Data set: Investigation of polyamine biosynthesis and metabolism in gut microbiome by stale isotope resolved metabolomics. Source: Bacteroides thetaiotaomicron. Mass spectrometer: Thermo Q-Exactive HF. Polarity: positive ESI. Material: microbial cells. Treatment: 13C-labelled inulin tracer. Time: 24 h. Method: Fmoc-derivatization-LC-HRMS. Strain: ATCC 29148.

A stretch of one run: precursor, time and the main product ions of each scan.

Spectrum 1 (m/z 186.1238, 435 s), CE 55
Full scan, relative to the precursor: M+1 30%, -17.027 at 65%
dominant [> 20 %]: [85.040 169.097 113.035 84.081]
intermediate [5–20 %]: [141.102 88.022 84.960 114.043]
minor [≤ 5 %]: [56.966 70.066 112.076 186.124 97.008 96.081 124.076 83.086 85.065 55.935 170.101 95.050 80.939 66.035 65.933 72.099 166.105]

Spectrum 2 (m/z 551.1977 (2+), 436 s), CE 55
dominant [> 20 %]: [179.086 178.078]
intermediate [5–20 %]: [180.089 272.092]
minor [≤ 5 %]: [426.148 84.081 394.194 406.177 392.187 315.117 309.150 395.197 376.183 290.103 325.146 321.124 350.177 364.166 304.875 353.095 281.156 339.135 377.188 129.103 374.178 427.152 260.074 211.076]

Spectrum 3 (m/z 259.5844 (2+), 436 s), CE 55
dominant [> 20 %]: [179.086 178.078 121.065]
intermediate [5–20 %]: [202.173 180.089 107.050 304.870 296.092 158.013 149.060 84.045 236.918 242.081 183.044 140.002 203.061 230.239]
minor [≤ 5 %]: [203.071 185.060 129.019 137.060 278.081 208.955 56.966 57.071 250.086 204.018 213.055]

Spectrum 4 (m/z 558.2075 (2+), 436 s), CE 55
dominant [> 20 %]: [179.086 178.078]
intermediate [5–20 %]: [180.089 272.092 426.149 406.177]
minor [≤ 5 %]: [304.872 202.320 315.117 321.124 202.332 353.096 254.082 84.082 339.134 364.166 427.153 295.144 290.102 229.086 266.118 298.090]

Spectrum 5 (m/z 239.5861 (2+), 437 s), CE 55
dominant [> 20 %]: [179.086 178.078 180.089]
intermediate [5–20 %]: [187.076 256.097 202.398 231.066 185.060 158.049]
minor [≤ 5 %]: [304.879 171.044 176.060 56.966 183.045 213.055 160.029 205.087 84.960 274.108 170.049 142.018 189.055 198.001 168.089 254.082 188.060 188.080 181.093]

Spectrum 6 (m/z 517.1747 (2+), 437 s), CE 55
dominant [> 20 %]: [179.086 178.078]
intermediate [5–20 %]: [180.089]
minor [≤ 5 %]: [392.187 249.048 309.150 340.083 267.059 374.177 350.177 322.072 130.065 84.081 281.155 325.145 811.912 375.426 458.148 440.133 86.097 155.792 332.165 297.075 146.553 112.112 272.554 506.084 242.108]

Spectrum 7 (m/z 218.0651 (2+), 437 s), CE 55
dominant [> 20 %]: [179.086 178.078]
intermediate [5–20 %]: [180.089 187.076 170.013 185.060 56.966 158.049 183.044 231.065 202.822 160.028 171.044]
minor [≤ 5 %]: [176.060 213.055 142.018 203.143 304.871 188.059 205.086 189.055 70.066 152.002 170.049 140.038 203.070 188.023 165.034]

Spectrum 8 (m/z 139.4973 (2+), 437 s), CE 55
dominant [> 20 %]: [69.034 204.248 174.985 124.089 83.050 116.972 204.260 121.101 65.788 97.066 65.772 109.065 77.465 65.786 57.071 204.486 121.040 83.936 57.936 67.055 74.314 65.722 52.526 80.811 63.240 58.105 124.244 186.722]

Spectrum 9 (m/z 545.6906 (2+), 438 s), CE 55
dominant [> 20 %]: [179.086 178.078]
intermediate [5–20 %]: [180.089 272.092 155.118]
minor [≤ 5 %]: [144.081 426.148 406.177 203.550 107.994 321.125 156.102 127.087 169.097 304.868 315.117 84.081 290.103 112.112 306.070 113.072 254.082 295.144 353.097 364.165]

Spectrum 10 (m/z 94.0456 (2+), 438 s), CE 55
dominant [> 20 %]: [148.969 130.959 91.002 121.958 150.966]
intermediate [5–20 %]: [102.509 71.030 123.955 67.055 80.932 171.985 92.000 82.538 132.956 91.055 104.908 91.482 65.039 82.477 53.039 151.967 71.434 71.374 173.982 74.365 99.537 51.802 65.744]

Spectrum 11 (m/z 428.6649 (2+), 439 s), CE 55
dominant [> 20 %]: [179.086 178.078]
intermediate [5–20 %]: [180.089 382.338 84.082 231.065]
minor [≤ 5 %]: [187.076 282.077 126.092 300.087 239.071 102.092 257.081 213.055 189.055 204.055 305.093 171.044 186.044 81.071 249.077 70.066 98.097 160.029 143.118 211.919 158.049 145.050]

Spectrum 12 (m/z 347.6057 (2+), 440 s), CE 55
dominant [> 20 %]: [179.086 178.078]
intermediate [5–20 %]: [272.092 180.089]
minor [≤ 5 %]: [315.116 211.075 426.149 290.103 254.082 229.086 203.882 295.145 406.176 284.129 364.166 270.113 353.096 266.118 238.087 217.069 256.097 304.872 112.112 321.124 252.102 309.124 327.117 84.081]

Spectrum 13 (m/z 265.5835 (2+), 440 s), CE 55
dominant [> 20 %]: [179.086 178.078]
intermediate [5–20 %]: [180.089 242.081 303.086 260.092 172.029]
minor [≤ 5 %]: [154.018 220.178 223.076 56.966 174.044 208.592 257.081 505.283 71.079 127.072 68.414 195.045 74.281 370.899 193.029 170.013 156.034 58.077 121.894 71.115 71.179]

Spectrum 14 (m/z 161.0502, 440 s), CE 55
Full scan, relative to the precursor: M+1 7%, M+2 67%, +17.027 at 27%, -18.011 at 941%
dominant [> 20 %]: [138.034]
intermediate [5–20 %]: [161.050 120.024 97.008]
minor [≤ 5 %]: [136.055 118.045 78.998 84.081 84.960 118.066 139.038 105.070 56.966 152.050]

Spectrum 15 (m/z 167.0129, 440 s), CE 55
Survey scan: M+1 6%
dominant [> 20 %]: [84.960 102.971 120.081]
intermediate [5–20 %]: [120.981 56.966 125.954 84.928 125.987]
minor [≤ 5 %]: [103.055 93.071 143.997 165.070 79.055 152.062 102.938 105.964 67.055 81.964 81.070 85.066 145.183 95.086 87.987]

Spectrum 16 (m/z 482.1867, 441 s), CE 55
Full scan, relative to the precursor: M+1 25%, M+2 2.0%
dominant [> 20 %]: [179.086 178.078 260.119]
intermediate [5–20 %]: [242.108 180.089 243.092 84.081 261.103]
minor [≤ 5 %]: [240.092 174.071 304.109 214.113 215.097 224.098 231.092 172.055 258.103 177.045 162.071 197.087 286.099 84.045 213.082 207.056 225.082 85.085 205.041 212.098]

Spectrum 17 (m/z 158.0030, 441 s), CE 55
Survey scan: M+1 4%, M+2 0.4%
dominant [> 20 %]: [97.008 125.003 78.998 106.992]
intermediate [5–20 %]: [120.024]
minor [≤ 5 %]: [148.019 130.008 60.987 102.014]

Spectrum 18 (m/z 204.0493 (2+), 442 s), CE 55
dominant [> 20 %]: [179.086 178.078 56.966]
intermediate [5–20 %]: [180.089 149.024 120.045 158.013 180.960 70.066 176.014 97.008 150.008]
minor [≤ 5 %]: [140.002 160.028 105.070 168.018 194.024 116.002 171.027 146.060 160.018 101.290 61.245 68.356 122.249 68.609 129.688 65.906]

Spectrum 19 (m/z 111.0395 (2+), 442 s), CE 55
dominant [> 20 %]: [203.637 68.953 96.531 105.537 203.625 70.943 105.004 70.066 71.350 69.071 125.260 61.041 157.320 85.830 78.995 149.852 68.541 188.162 55.055 155.845 63.356 50.757 52.369]

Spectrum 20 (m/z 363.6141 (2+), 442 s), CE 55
dominant [> 20 %]: [179.086 178.078]
intermediate [5–20 %]: [180.089 392.188]
minor [≤ 5 %]: [374.178 309.150 281.155 165.070 84.081 325.146 350.176 458.148 207.435 81.071 299.167 282.139 393.190 440.137 112.112 291.140 155.118 177.070 300.151 202.107 331.141 335.166 65.747 89.343]

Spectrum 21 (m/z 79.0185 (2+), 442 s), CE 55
dominant [> 20 %]: [97.008 56.966 76.516]
intermediate [5–20 %]: [85.521 95.050 67.511 120.024 97.122 60.998 71.348 101.625 95.941 65.879 68.476 74.612 79.022 58.758 105.810 67.378 94.138 65.926 101.940 58.703 58.321 54.454]

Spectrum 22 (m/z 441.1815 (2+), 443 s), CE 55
dominant [> 20 %]: [179.086 178.078]
intermediate [5–20 %]: [256.097 300.087 180.089 257.081 282.077 84.081 239.070 274.108]
minor [≤ 5 %]: [380.332 156.102 175.066 217.077 305.093 199.066 219.084 279.114 301.091 189.082 323.104 70.066 190.030 318.099 203.034 381.336 275.093 177.070]

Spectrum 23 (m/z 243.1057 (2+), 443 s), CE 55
dominant [> 20 %]: [179.086 178.078 258.130]
intermediate [5–20 %]: [240.120 180.089 238.104 256.115 133.065 260.092 105.070]
minor [≤ 5 %]: [123.044 199.123 217.067 207.030 84.960 95.086 247.114 240.066 259.132 241.121 70.066 58.066 211.093 281.146 261.121 69.071 304.882 107.050]

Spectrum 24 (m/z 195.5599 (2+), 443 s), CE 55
dominant [> 20 %]: [167.086 179.086 109.959 178.078 166.971 177.070]
intermediate [5–20 %]: [165.070 134.013 116.002 205.076 56.966 150.977 168.089 145.029 180.089 97.992 152.062 184.982 156.987 163.039 86.061]
minor [≤ 5 %]: [174.985 191.052 173.041 135.044 154.908 93.071 139.018]

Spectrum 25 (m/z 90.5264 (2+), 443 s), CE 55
dominant [> 20 %]: [113.964 68.953 56.966 87.005 67.425 174.380 76.516 74.165 131.974 66.539 127.835 84.432 104.937 94.384 68.106 59.175 57.230 53.391 71.170 111.158 106.683]

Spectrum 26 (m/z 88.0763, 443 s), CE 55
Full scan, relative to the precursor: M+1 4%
dominant [> 20 %]: [88.076]
minor [≤ 5 %]: [70.066]

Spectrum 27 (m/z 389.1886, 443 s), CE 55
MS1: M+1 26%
dominant [> 20 %]: [179.086 178.078 105.037 202.224 180.089]
intermediate [5–20 %]: [304.878 287.082 259.087 130.066 134.862 77.006]
minor [≤ 5 %]: [81.071 66.090 145.050 293.925 113.842 55.961 110.944 145.866]

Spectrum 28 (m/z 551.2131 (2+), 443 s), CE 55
dominant [> 20 %]: [179.086 178.078]
intermediate [5–20 %]: [180.089]
minor [≤ 5 %]: [325.145 392.188 84.081 309.151 374.178 155.118 263.082 375.182 350.178 393.193 373.097 281.156 179.062 299.167 282.141]

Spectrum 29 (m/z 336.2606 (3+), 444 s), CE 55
dominant [> 20 %]: [179.086 251.082 102.092 123.117 178.078 283.263 205.076 202.108 81.071 145.050]
intermediate [5–20 %]: [233.071 84.081 252.085 154.908 279.076 207.678 284.267 180.089]
minor [≤ 5 %]: [99.045 331.999 98.061 95.086 126.055 304.873 340.321 95.962 71.156 128.107]

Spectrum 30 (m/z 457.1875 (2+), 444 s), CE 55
dominant [> 20 %]: [179.086 178.078]
intermediate [5–20 %]: [180.089 110.072 70.066]
minor [≤ 5 %]: [165.070 235.119 84.081 71.253 155.118 217.076 86.097 81.071 65.771 123.117 71.250 534.932 220.927 299.418 187.638 261.724 315.135 344.519]
